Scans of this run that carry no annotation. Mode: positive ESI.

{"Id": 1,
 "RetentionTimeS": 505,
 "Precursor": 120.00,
 "masses": [53.0389,55.0181,55.0545,58.0654,59.0732,60.0446,65.0387,67.0543,79.0590,81.0772,83.0930,91.0593,105.0710,110.0600],
 "heights": [8,7,100,10,8,47,7,10,13,13,22,14,8,15]}

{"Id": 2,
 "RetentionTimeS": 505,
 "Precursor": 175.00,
 "masses": [53.0389,55.0545,65.0387,79.0590,81.0772,83.0930,91.0594,95.0534,97.0681,100.1154,114.0913,134.0963,148.0868,162.0912],
 "heights": [10,31,9,14,10,40,10,10,100,10,13,11,69,11]}

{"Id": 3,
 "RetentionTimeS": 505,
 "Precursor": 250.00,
 "masses": [53.0389,55.0545,59.0606,65.0387,79.0590,81.0772,89.0657,91.0594,95.0534,97.0681,100.1154,196.1695,212.1644,214.1801],
 "heights": [19,21,100,19,21,13,14,27,21,36,20,32,14,15]}

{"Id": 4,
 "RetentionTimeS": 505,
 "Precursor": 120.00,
 "masses": [53.0389,55.0181,55.0545,58.0654,59.0732,60.0446,65.0387,67.0543,79.0590,81.0772,83.0930,91.0594,105.0711,110.0600],
 "heights": [8,8,100,12,8,46,8,8,13,15,21,13,8,16]}

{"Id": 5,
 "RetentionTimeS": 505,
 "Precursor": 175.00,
 "masses": [53.0389,55.0545,79.0590,81.0772,83.0930,91.0594,95.0534,96.0851,97.0681,100.1154,114.0913,134.0963,148.0868,162.0912],
 "heights": [8,30,12,10,36,9,9,9,100,10,13,10,56,10]}

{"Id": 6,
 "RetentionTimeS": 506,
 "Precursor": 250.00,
 "masses": [53.0389,55.0545,59.0606,65.0387,79.0590,91.0594,95.0534,97.0681,100.1154,111.0804,115.0542,196.1695,212.1644,214.1800],
 "heights": [18,20,100,17,21,25,19,44,22,16,12,36,12,15]}

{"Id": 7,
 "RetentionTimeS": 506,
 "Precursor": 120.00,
 "masses": [53.0389,55.0181,55.0545,58.0654,59.0732,60.0446,65.0387,67.0543,79.0590,81.0772,83.0930,91.0594,105.0711,110.0600],
 "heights": [8,7,100,10,7,49,7,9,13,15,21,13,8,15]}

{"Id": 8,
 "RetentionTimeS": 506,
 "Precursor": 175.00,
 "masses": [53.0389,55.0545,79.0590,81.0772,83.0930,95.0534,96.0851,97.0681,100.1154,114.0549,114.0913,134.0963,148.0868,162.0912],
 "heights": [7,28,11,8,38,7,9,100,10,11,14,8,45,8]}

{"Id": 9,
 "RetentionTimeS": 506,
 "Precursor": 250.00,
 "masses": [53.0389,55.0545,59.0606,65.0387,79.0590,91.0593,95.0534,97.0681,100.1154,111.0804,114.0549,115.0542,196.1694,214.1800],
 "heights": [21,24,100,22,24,30,25,48,23,18,21,16,42,16]}

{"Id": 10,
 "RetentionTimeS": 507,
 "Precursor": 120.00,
 "masses": [53.0389,55.0545,58.0653,59.0732,60.0446,65.0387,67.0543,79.0590,81.0772,83.0930,91.0593,95.0534,105.0711,110.0600],
 "heights": [9,100,12,7,49,8,9,14,16,20,13,8,8,16]}

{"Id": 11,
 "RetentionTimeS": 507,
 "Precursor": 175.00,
 "masses": [55.0545,79.0590,81.0772,83.0930,91.0594,95.0534,96.0851,97.0681,98.0714,100.1154,114.0549,114.0913,148.0868,162.0912],
 "heights": [29,10,8,38,7,7,9,100,7,9,13,14,36,7]}

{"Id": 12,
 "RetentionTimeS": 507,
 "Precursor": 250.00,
 "masses": [53.0389,55.0545,59.0606,65.0387,79.0590,81.0772,91.0594,95.0534,97.0681,100.1154,111.0804,114.0549,196.1695,214.1800],
 "heights": [21,24,100,21,24,14,28,26,52,26,22,28,48,15]}

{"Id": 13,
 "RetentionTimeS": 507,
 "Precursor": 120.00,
 "masses": [53.0389,55.0545,58.0653,59.0732,60.0446,67.0543,79.0590,81.0772,83.0930,91.0593,95.0534,105.0710,110.0600,118.0862],
 "heights": [9,100,13,8,48,10,15,16,20,14,8,8,15,7]}

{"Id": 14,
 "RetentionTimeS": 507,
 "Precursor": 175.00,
 "masses": [53.0389,55.0545,79.0590,81.0772,83.0930,95.0534,96.0850,97.0680,98.0714,100.1154,114.0549,114.0913,134.0963,148.0868],
 "heights": [6,30,10,7,41,6,8,100,6,10,18,14,6,31]}

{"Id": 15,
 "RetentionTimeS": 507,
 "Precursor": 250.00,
 "masses": [53.0389,55.0545,59.0606,65.0387,77.0409,79.0590,91.0593,95.0534,97.0680,100.1154,111.0804,114.0549,196.1694,214.1800],
 "heights": [21,24,100,23,14,25,29,27,59,27,27,42,55,16]}

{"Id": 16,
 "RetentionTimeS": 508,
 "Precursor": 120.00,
 "masses": [53.0389,55.0545,58.0654,59.0732,60.0446,67.0543,79.0590,81.0772,83.0930,91.0593,95.0534,105.0711,110.0600,118.0862],
 "heights": [8,100,12,8,47,9,14,16,20,14,8,8,15,7]}

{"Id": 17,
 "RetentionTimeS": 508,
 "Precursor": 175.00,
 "masses": [53.0389,55.0545,70.0288,79.0590,81.0772,83.0930,95.0534,96.0851,97.0681,98.0714,100.1154,114.0549,114.0913,148.0869],
 "heights": [6,27,7,9,6,39,6,9,100,7,10,18,14,25]}

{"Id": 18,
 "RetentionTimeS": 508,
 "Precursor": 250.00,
 "masses": [53.0389,55.0545,59.0606,65.0387,70.0288,79.0590,81.0772,91.0594,95.0534,97.0681,100.1154,111.0804,114.0549,196.1695],
 "heights": [19,24,100,23,19,26,15,28,27,68,28,32,54,62]}

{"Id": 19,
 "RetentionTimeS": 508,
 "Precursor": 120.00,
 "masses": [53.0389,55.0545,58.0653,59.0731,60.0446,65.0387,67.0543,79.0590,81.0772,83.0930,91.0593,95.0534,105.0711,110.0600],
 "heights": [9,100,13,9,50,8,9,16,17,21,15,9,9,17]}

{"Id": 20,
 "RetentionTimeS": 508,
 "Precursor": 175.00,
 "masses": [55.0181,55.0545,70.0288,79.0590,81.0772,83.0930,95.0534,96.0850,97.0680,98.0714,100.1154,114.0549,114.0913,148.0868],
 "heights": [5,27,7,8,5,41,6,9,100,7,11,21,15,20]}

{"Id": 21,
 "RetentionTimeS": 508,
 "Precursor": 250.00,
 "masses": [53.0389,55.0545,59.0606,65.0387,70.0288,77.0409,79.0590,91.0593,95.0534,97.0680,100.1154,111.0804,114.0549,196.1694],
 "heights": [24,27,100,24,24,17,30,31,27,70,31,36,60,66]}

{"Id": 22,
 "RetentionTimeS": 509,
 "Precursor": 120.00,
 "masses": [53.0389,55.0545,58.0653,59.0732,60.0446,65.0387,67.0543,79.0590,81.0772,83.0930,91.0593,95.0534,105.0711,110.0600],
 "heights": [9,100,13,9,50,8,10,15,15,19,15,9,9,15]}

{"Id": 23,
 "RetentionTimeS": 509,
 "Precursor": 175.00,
 "masses": [53.0389,55.0545,70.0288,79.0590,81.0772,83.0930,95.0534,96.0851,97.0680,98.0714,100.1154,114.0549,114.0913,148.0868],
 "heights": [5,27,7,7,5,39,5,8,100,7,10,19,14,18]}

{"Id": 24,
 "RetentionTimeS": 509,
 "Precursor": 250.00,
 "masses": [53.0389,55.0545,59.0606,65.0387,70.0288,77.0409,79.0590,91.0594,95.0534,97.0681,100.1154,111.0804,114.0549,196.1695],
 "heights": [25,29,100,24,28,18,30,34,29,77,30,44,71,73]}

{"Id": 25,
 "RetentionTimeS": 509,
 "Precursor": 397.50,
 "masses": [55.0181,55.0545,59.0606,67.0543,79.0590,81.0772,83.0930,91.0594,95.0535,97.0681,100.1154,105.0711,115.0542,196.1695],
 "heights": [3,7,100,3,5,2,6,6,3,4,25,3,3,11]}

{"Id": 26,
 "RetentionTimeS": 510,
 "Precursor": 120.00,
 "masses": [53.0389,55.0545,58.0653,59.0732,60.0446,65.0387,67.0543,79.0590,81.0772,83.0930,91.0593,95.0534,105.0710,110.0600],
 "heights": [8,100,14,8,48,8,10,16,17,21,16,9,10,16]}

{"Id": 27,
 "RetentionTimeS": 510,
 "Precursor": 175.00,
 "masses": [55.0181,55.0545,70.0288,79.0590,81.0772,83.0930,95.0534,96.0851,97.0681,98.0715,100.1154,114.0549,114.0913,148.0868],
 "heights": [5,27,7,8,5,40,5,9,100,6,9,20,15,16]}

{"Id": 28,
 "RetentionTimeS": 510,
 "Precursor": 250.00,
 "masses": [53.0389,55.0545,59.0606,65.0387,70.0288,77.0409,79.0590,91.0594,95.0534,97.0681,100.1154,111.0804,114.0549,196.1695],
 "heights": [27,32,100,25,29,18,31,32,31,86,34,51,75,77]}

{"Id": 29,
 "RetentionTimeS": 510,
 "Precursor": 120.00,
 "masses": [53.0389,55.0545,58.0654,59.0732,60.0446,65.0387,67.0543,79.0590,81.0772,83.0930,91.0594,95.0534,105.0711,110.0600],
 "heights": [11,100,14,10,55,9,12,17,17,21,17,10,10,17]}

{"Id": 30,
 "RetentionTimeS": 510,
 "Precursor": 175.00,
 "masses": [53.0389,55.0181,55.0545,70.0288,79.0590,81.0772,83.0930,96.0851,97.0681,98.0715,100.1154,114.0549,114.0913,148.0869],
 "heights": [4,4,25,7,8,4,40,8,100,7,10,19,14,15]}

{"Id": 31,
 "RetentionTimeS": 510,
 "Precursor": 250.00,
 "masses": [53.0389,55.0545,59.0606,65.0387,70.0288,79.0590,91.0594,95.0534,97.0681,100.1154,111.0804,114.0549,184.1332,196.1695],
 "heights": [24,31,100,23,31,31,31,29,86,37,57,74,19,85]}

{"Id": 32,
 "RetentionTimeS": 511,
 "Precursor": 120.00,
 "masses": [53.0389,55.0545,58.0654,59.0732,60.0446,65.0387,67.0543,79.0590,81.0772,83.0930,91.0594,95.0534,105.0711,110.0600],
 "heights": [11,100,13,10,53,9,10,17,15,21,15,10,10,16]}

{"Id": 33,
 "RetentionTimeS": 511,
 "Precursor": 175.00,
 "masses": [53.0389,55.0181,55.0545,70.0288,79.0590,81.0773,83.0930,96.0851,97.0681,98.0715,100.1154,114.0549,114.0913,148.0869],
 "heights": [4,4,24,6,8,4,39,9,100,7,10,17,14,12]}

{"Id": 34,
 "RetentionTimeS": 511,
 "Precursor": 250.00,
 "masses": [53.0389,55.0545,59.0606,65.0387,70.0288,77.0409,79.0590,91.0594,95.0534,97.0681,100.1154,111.0804,114.0549,196.1695],
 "heights": [29,31,100,28,30,22,32,34,30,90,39,65,74,87]}

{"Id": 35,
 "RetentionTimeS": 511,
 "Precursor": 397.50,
 "masses": [55.0181,55.0545,59.0606,67.0543,79.0590,81.0772,83.0930,91.0594,95.0534,97.0681,100.1154,105.0711,115.0542,196.1695],
 "heights": [3,7,100,3,5,2,6,6,3,5,24,3,3,13]}

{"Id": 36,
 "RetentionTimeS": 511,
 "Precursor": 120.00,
 "masses": [53.0389,55.0545,58.0654,59.0732,60.0446,65.0387,67.0543,79.0590,81.0772,83.0930,91.0593,95.0534,105.0710,110.0600],
 "heights": [11,100,14,9,56,9,11,17,15,20,17,11,9,16]}

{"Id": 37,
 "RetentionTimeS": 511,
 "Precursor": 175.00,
 "masses": [55.0181,55.0545,70.0288,79.0590,81.0772,83.0930,95.0534,96.0851,97.0681,98.0714,100.1154,114.0549,114.0913,148.0868],
 "heights": [5,26,6,7,4,39,5,9,100,7,10,16,14,10]}

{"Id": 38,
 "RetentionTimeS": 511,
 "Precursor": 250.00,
 "masses": [53.0389,55.0545,59.0606,65.0387,70.0288,79.0590,91.0593,95.0534,97.0681,100.1154,111.0804,114.0549,184.1331,196.1695],
 "heights": [23,30,100,23,29,33,33,30,93,39,74,79,25,90]}

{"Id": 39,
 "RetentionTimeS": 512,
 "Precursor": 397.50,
 "masses": [55.0181,55.0545,59.0606,60.0639,67.0543,79.0590,81.0772,83.0930,91.0594,95.0534,97.0681,100.1154,105.0711,196.1695],
 "heights": [3,7,100,2,3,5,3,5,6,3,5,21,3,12]}

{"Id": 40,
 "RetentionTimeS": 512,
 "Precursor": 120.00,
 "masses": [53.0389,55.0545,58.0653,59.0732,60.0446,65.0387,67.0543,79.0590,81.0772,83.0930,91.0593,95.0534,105.0711,110.0600],
 "heights": [10,100,15,10,53,9,11,18,15,21,20,11,11,17]}

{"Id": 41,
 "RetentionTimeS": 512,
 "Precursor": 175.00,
 "masses": [53.0389,55.0181,55.0545,70.0288,79.0590,83.0930,95.0534,96.0851,97.0681,98.0714,100.1154,114.0549,114.0913,148.0869],
 "heights": [5,5,27,6,7,41,4,8,100,7,10,15,15,9]}

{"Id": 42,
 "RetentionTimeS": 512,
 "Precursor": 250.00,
 "masses": [53.0389,55.0545,59.0606,65.0387,70.0288,79.0590,91.0594,95.0534,97.0681,100.1154,111.0804,114.0549,184.1332,196.1695],
 "heights": [27,35,100,23,28,34,35,31,96,40,79,69,25,88]}

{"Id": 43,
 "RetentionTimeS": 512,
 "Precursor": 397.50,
 "masses": [55.0181,55.0545,59.0606,67.0543,79.0590,81.0772,83.0930,91.0594,95.0534,97.0681,100.1154,105.0711,115.0542,196.1695],
 "heights": [3,8,100,3,5,3,6,6,4,5,22,3,2,13]}

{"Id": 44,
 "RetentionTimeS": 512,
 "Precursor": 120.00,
 "masses": [53.0389,55.0545,58.0654,59.0732,60.0446,65.0387,67.0543,79.0590,81.0772,83.0930,91.0594,95.0534,105.0711,110.0600],
 "heights": [10,100,16,11,53,10,13,23,17,20,19,12,11,15]}

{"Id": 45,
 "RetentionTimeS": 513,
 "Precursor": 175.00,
 "masses": [53.0389,55.0181,55.0545,70.0288,79.0590,81.0772,83.0930,96.0850,97.0680,98.0714,100.1154,114.0549,114.0913,148.0868],
 "heights": [4,5,28,4,8,4,41,8,100,7,10,13,14,8]}

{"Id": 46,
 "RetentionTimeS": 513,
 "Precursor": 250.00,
 "masses": [53.0389,55.0545,59.0606,65.0387,70.0288,79.0590,91.0593,95.0534,97.0681,100.1154,111.0804,114.0549,184.1331,196.1694],
 "heights": [27,36,100,25,25,34,33,30,93,36,83,64,30,92]}

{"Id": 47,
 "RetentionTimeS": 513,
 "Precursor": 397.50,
 "masses": [55.0181,55.0545,59.0606,67.0543,79.0590,81.0772,83.0930,91.0594,95.0534,97.0681,100.1154,105.0711,115.0542,196.1695],
 "heights": [3,8,100,3,6,3,6,6,3,5,19,3,3,12]}

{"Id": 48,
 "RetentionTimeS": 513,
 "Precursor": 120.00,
 "masses": [53.0389,55.0545,58.0653,59.0732,60.0446,65.0387,67.0543,79.0590,81.0772,83.0930,91.0593,95.0534,105.0711,110.0600],
 "heights": [10,100,15,9,54,10,12,19,14,21,18,10,10,14]}

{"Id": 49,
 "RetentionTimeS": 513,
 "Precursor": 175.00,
 "masses": [53.0389,55.0181,55.0545,70.0288,79.0590,81.0772,83.0930,96.0851,97.0680,98.0714,100.1154,114.0549,114.0913,148.0868],
 "heights": [4,4,27,4,7,4,41,8,100,7,10,10,14,8]}

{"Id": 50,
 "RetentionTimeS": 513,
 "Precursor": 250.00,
 "masses": [53.0389,55.0545,59.0606,65.0387,77.0409,79.0590,91.0593,95.0534,97.0681,100.1154,111.0804,114.0549,184.1331,196.1695],
 "heights": [29,34,97,24,22,36,34,31,100,40,99,57,36,95]}

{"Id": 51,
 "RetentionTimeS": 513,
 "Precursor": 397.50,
 "masses": [55.0181,55.0545,59.0606,67.0543,79.0590,81.0772,83.0930,91.0594,95.0534,97.0681,100.1154,105.0711,115.0542,196.1695],
 "heights": [3,8,100,3,6,3,6,6,3,6,20,3,3,13]}

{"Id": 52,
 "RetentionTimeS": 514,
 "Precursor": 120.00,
 "masses": [53.0389,55.0545,58.0654,59.0732,60.0446,65.0387,67.0543,79.0590,81.0772,83.0930,91.0594,95.0534,105.0711,110.0600],
 "heights": [11,100,15,9,55,10,12,23,15,20,19,11,11,16]}

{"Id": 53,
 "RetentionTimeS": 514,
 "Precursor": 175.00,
 "masses": [53.0389,55.0181,55.0545,79.0590,81.0772,83.0930,95.0534,96.0851,97.0680,98.0714,100.1154,114.0549,114.0913,148.0868],
 "heights": [4,4,26,7,4,42,4,9,100,7,10,9,15,7]}

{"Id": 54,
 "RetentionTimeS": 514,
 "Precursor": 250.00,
 "masses": [53.0389,55.0545,59.0606,65.0387,77.0409,79.0590,91.0594,95.0534,97.0681,100.1154,111.0804,114.0549,184.1332,196.1695],
 "heights": [28,36,96,26,22,33,32,32,94,38,100,46,42,92]}

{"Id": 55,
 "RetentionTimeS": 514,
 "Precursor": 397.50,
 "masses": [55.0181,55.0545,59.0606,67.0543,79.0590,81.0772,83.0930,91.0594,95.0534,97.0681,100.1154,105.0711,115.0542,196.1695],
 "heights": [3,7,100,3,5,3,6,6,3,5,22,3,3,14]}

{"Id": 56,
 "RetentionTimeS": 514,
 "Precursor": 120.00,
 "masses": [53.0389,55.0545,58.0654,59.0732,60.0446,65.0387,67.0543,79.0590,81.0772,83.0930,91.0594,95.0534,105.0711,110.0600],
 "heights": [10,100,14,10,54,9,13,22,14,20,18,10,10,15]}

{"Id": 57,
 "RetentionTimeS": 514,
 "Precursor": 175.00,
 "masses": [53.0389,55.0181,55.0545,79.0590,81.0772,83.0930,95.0534,96.0851,97.0681,98.0714,100.1154,114.0549,114.0913,148.0868],
 "heights": [4,5,28,7,4,40,4,9,100,7,10,8,15,6]}

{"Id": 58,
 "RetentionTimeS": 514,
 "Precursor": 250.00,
 "masses": [53.0389,55.0545,59.0606,65.0387,77.0409,79.0590,91.0594,95.0534,97.0681,100.1154,111.0804,114.0549,184.1332,196.1695],
 "heights": [27,33,88,22,19,33,28,31,87,32,100,36,43,84]}

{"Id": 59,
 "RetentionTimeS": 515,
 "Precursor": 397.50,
 "masses": [55.0181,55.0545,59.0606,60.0639,67.0543,79.0590,81.0772,83.0930,91.0594,95.0534,97.0681,100.1154,105.0711,196.1695],
 "heights": [3,7,100,3,3,6,3,6,6,4,6,22,3,14]}

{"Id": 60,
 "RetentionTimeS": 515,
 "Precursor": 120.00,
 "masses": [53.0389,55.0545,58.0654,60.0446,65.0387,67.0543,79.0590,81.0772,83.0930,91.0594,95.0534,105.0711,110.0600,114.0913],
 "heights": [11,100,15,55,10,13,23,16,18,17,10,9,14,10]}

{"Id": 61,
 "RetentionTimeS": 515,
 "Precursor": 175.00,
 "masses": [53.0389,55.0545,67.0543,79.0590,81.0772,83.0930,95.0534,96.0850,97.0680,98.0714,100.1154,114.0549,114.0913,148.0868],
 "heights": [3,25,3,7,3,39,4,8,100,6,10,7,14,6]}

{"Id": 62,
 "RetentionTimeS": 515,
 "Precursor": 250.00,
 "masses": [53.0389,55.0545,59.0606,65.0387,77.0408,79.0590,91.0593,95.0534,97.0680,100.1154,111.0804,114.0549,184.1331,196.1694],
 "heights": [25,32,72,21,18,31,26,28,77,32,100,28,45,77]}

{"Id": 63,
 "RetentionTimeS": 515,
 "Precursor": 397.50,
 "masses": [55.0181,55.0545,59.0606,67.0543,79.0590,81.0772,83.0930,91.0594,95.0534,97.0681,100.1155,105.0711,115.0542,196.1695],
 "heights": [3,7,100,3,5,3,6,6,3,5,21,3,2,13]}

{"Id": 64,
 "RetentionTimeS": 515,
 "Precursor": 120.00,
 "masses": [53.0389,55.0545,58.0654,59.0732,60.0446,67.0543,69.0699,79.0590,81.0772,83.0930,91.0594,95.0534,110.0600,114.0913],
 "heights": [9,100,16,10,56,12,10,24,15,18,18,10,13,12]}

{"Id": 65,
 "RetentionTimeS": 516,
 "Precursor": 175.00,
 "masses": [53.0389,55.0181,55.0545,79.0590,81.0772,83.0930,95.0534,96.0851,97.0680,98.0714,100.1154,114.0549,114.0913,148.0868],
 "heights": [4,5,27,7,4,40,4,8,100,6,9,6,15,6]}

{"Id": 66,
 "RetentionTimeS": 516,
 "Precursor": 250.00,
 "masses": [53.0389,55.0545,59.0606,65.0387,77.0409,79.0590,91.0594,95.0534,97.0681,100.1154,111.0804,114.0549,184.1331,196.1695],
 "heights": [22,27,66,18,17,28,24,26,75,27,100,23,47,77]}

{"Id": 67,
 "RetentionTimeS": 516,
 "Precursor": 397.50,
 "masses": [55.0181,55.0545,59.0606,67.0543,79.0590,81.0772,83.0930,91.0594,95.0534,97.0681,100.1154,105.0711,115.0542,196.1695],
 "heights": [3,8,100,3,5,3,7,6,3,6,21,3,3,13]}

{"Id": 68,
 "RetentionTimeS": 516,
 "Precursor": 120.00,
 "masses": [53.0389,55.0545,58.0654,59.0732,60.0446,65.0387,67.0543,69.0699,79.0590,81.0772,83.0930,91.0594,110.0600,114.0913],
 "heights": [11,100,17,11,53,11,14,11,28,16,19,19,13,15]}

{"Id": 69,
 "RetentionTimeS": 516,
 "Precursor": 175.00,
 "masses": [53.0389,55.0181,55.0545,79.0590,81.0772,83.0930,95.0534,96.0851,97.0680,98.0714,100.1154,114.0549,114.0913,148.0868],
 "heights": [4,4,26,7,6,42,4,8,100,7,11,5,15,6]}

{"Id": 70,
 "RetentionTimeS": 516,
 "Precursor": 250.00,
 "masses": [53.0389,55.0545,59.0606,65.0387,77.0409,79.0590,91.0593,95.0534,97.0681,100.1154,111.0804,114.0549,184.1331,196.1695],
 "heights": [21,26,65,17,19,30,24,26,66,26,100,19,48,71]}

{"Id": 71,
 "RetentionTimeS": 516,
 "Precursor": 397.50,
 "masses": [55.0181,55.0545,59.0606,67.0543,79.0590,81.0772,83.0930,91.0594,95.0534,97.0681,100.1154,105.0711,115.0542,196.1695],
 "heights": [3,7,100,3,6,3,6,7,4,6,23,4,3,14]}

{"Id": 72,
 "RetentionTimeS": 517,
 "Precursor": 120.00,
 "masses": [53.0389,55.0545,58.0653,60.0446,65.0387,67.0543,69.0699,79.0590,81.0772,83.0930,91.0593,95.0534,110.0600,114.0913],
 "heights": [11,100,17,58,12,14,14,29,17,21,22,12,14,18]}

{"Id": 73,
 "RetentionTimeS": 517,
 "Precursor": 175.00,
 "masses": [53.0389,55.0181,55.0545,79.0590,81.0772,83.0930,95.0534,96.0850,97.0680,98.0714,100.1154,114.0549,114.0913,148.0868],
 "heights": [5,4,27,7,8,43,4,8,100,7,12,4,15,6]}

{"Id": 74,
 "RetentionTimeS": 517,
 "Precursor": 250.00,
 "masses": [53.0389,55.0545,59.0606,65.0387,77.0409,79.0590,91.0593,95.0534,96.0851,97.0681,100.1154,111.0804,184.1331,196.1695],
 "heights": [22,26,61,17,17,28,22,24,17,66,24,100,50,62]}

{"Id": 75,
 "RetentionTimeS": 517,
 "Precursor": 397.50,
 "masses": [55.0182,55.0545,59.0606,60.0639,67.0543,79.0590,81.0773,83.0930,91.0594,95.0535,97.0681,100.1155,105.0711,196.1696],
 "heights": [3,7,100,2,3,5,3,6,6,3,5,20,3,11]}

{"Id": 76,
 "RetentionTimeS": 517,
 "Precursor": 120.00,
 "masses": [53.0389,55.0545,58.0653,60.0446,65.0387,67.0543,69.0699,79.0590,81.0772,83.0930,91.0593,95.0534,110.0600,114.0913],
 "heights": [13,100,16,59,10,14,15,29,15,18,19,12,14,23]}

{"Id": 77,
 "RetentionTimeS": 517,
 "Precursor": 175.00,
 "masses": [53.0389,55.0181,55.0545,79.0590,81.0772,83.0930,84.0955,95.0534,96.0851,97.0681,98.0714,100.1154,114.0913,148.0869],
 "heights": [5,4,30,8,13,45,4,4,9,100,6,15,14,5]}

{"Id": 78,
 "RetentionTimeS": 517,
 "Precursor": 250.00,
 "masses": [53.0389,55.0545,59.0606,65.0387,77.0408,79.0590,91.0593,95.0534,96.0850,97.0680,100.1154,111.0804,184.1331,196.1694],
 "heights": [25,28,63,17,17,28,24,26,16,60,22,100,52,58]}

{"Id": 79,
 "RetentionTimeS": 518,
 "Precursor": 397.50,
 "masses": [55.0181,55.0545,59.0606,67.0543,79.0590,81.0772,83.0930,91.0594,95.0534,97.0681,100.1154,105.0711,115.0542,196.1695],
 "heights": [3,7,100,3,6,3,6,7,4,6,19,3,3,12]}

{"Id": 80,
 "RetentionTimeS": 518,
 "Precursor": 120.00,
 "masses": [53.0389,55.0545,58.0654,59.0732,60.0446,67.0543,69.0699,79.0590,81.0772,83.0930,91.0594,95.0534,110.0600,114.0913],
 "heights": [11,100,15,10,57,15,14,30,16,18,17,11,12,23]}

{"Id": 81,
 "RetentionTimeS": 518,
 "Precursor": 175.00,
 "masses": [53.0389,55.0182,55.0545,72.0444,79.0590,81.0772,83.0930,95.0534,96.0851,97.0681,98.0714,100.1154,114.0913,148.0869],
 "heights": [5,5,29,4,8,18,46,4,8,100,6,18,15,5]}

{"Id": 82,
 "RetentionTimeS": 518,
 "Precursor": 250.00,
 "masses": [53.0389,55.0545,59.0606,65.0387,77.0409,79.0590,91.0594,95.0534,96.0851,97.0681,100.1154,111.0804,184.1331,196.1695],
 "heights": [19,26,57,16,13,25,22,24,17,54,22,100,54,55]}

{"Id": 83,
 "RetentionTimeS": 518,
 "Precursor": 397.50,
 "masses": [55.0545,59.0606,67.0543,79.0590,81.0772,83.0930,91.0594,95.0535,97.0681,100.1155,105.0711,115.0542,196.1696,198.1852],
 "heights": [7,100,3,6,4,6,7,4,5,20,3,3,12,3]}

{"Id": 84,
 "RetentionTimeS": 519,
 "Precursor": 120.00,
 "masses": [53.0389,55.0545,58.0653,59.0732,60.0446,67.0543,69.0699,79.0590,81.0772,83.0930,91.0593,95.0534,110.0600,114.0913],
 "heights": [11,100,16,11,61,17,17,30,17,19,20,11,12,26]}

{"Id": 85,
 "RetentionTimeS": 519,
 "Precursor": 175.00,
 "masses": [53.0389,55.0181,55.0545,72.0444,79.0590,81.0772,83.0930,95.0534,96.0850,97.0680,98.0714,100.1154,114.0913,148.0868],
 "heights": [6,5,30,7,10,26,50,6,8,100,7,22,16,6]}

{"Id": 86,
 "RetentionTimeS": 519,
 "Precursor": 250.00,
 "masses": [53.0389,55.0545,59.0606,65.0387,77.0409,79.0590,91.0593,95.0534,96.0851,97.0681,100.1154,111.0804,184.1331,196.1695],
 "heights": [18,25,50,15,15,25,22,23,16,53,21,100,56,53]}

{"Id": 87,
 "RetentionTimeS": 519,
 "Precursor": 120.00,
 "masses": [53.0389,55.0545,58.0653,59.0732,60.0446,67.0543,69.0699,79.0590,81.0772,83.0930,91.0593,95.0534,110.0600,114.0913],
 "heights": [11,100,15,11,57,14,17,32,15,19,19,11,11,28]}

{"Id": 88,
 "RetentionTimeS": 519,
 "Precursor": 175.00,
 "masses": [53.0389,55.0181,55.0545,72.0444,79.0590,81.0772,83.0930,95.0534,96.0851,97.0681,98.0714,100.1154,114.0913,148.0868],
 "heights": [7,5,36,8,11,34,52,5,9,100,6,26,15,5]}

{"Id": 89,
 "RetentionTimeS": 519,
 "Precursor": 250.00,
 "masses": [53.0389,55.0545,59.0606,65.0387,77.0409,79.0590,91.0593,95.0534,96.0851,97.0681,100.1154,111.0804,184.1331,196.1694],
 "heights": [21,26,50,17,16,28,26,25,16,51,20,100,57,52]}

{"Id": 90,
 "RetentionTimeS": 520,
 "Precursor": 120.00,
 "masses": [53.0389,55.0545,58.0653,60.0446,67.0543,69.0699,79.0589,81.0772,83.0929,91.0593,95.0533,96.0850,110.0600,114.0913],
 "heights": [11,100,18,58,16,20,37,16,18,21,11,11,13,32]}

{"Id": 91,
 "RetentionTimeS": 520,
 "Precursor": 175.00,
 "masses": [53.0389,55.0545,72.0443,79.0589,81.0772,83.0929,95.0534,96.0850,97.0680,98.0714,100.1154,102.0936,114.0913,148.0868],
 "heights": [6,38,12,11,40,55,5,8,100,7,30,6,16,5]}

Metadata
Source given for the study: Air samples (PM2.5)
Instrument: Q Exactive HF-X
Extract: water (water-soluble organic compounds)
Material: PM2.5 air particulate
Project: MCOH LC-Orbitrap HRMS ESI+ WSOC Dataset
Repository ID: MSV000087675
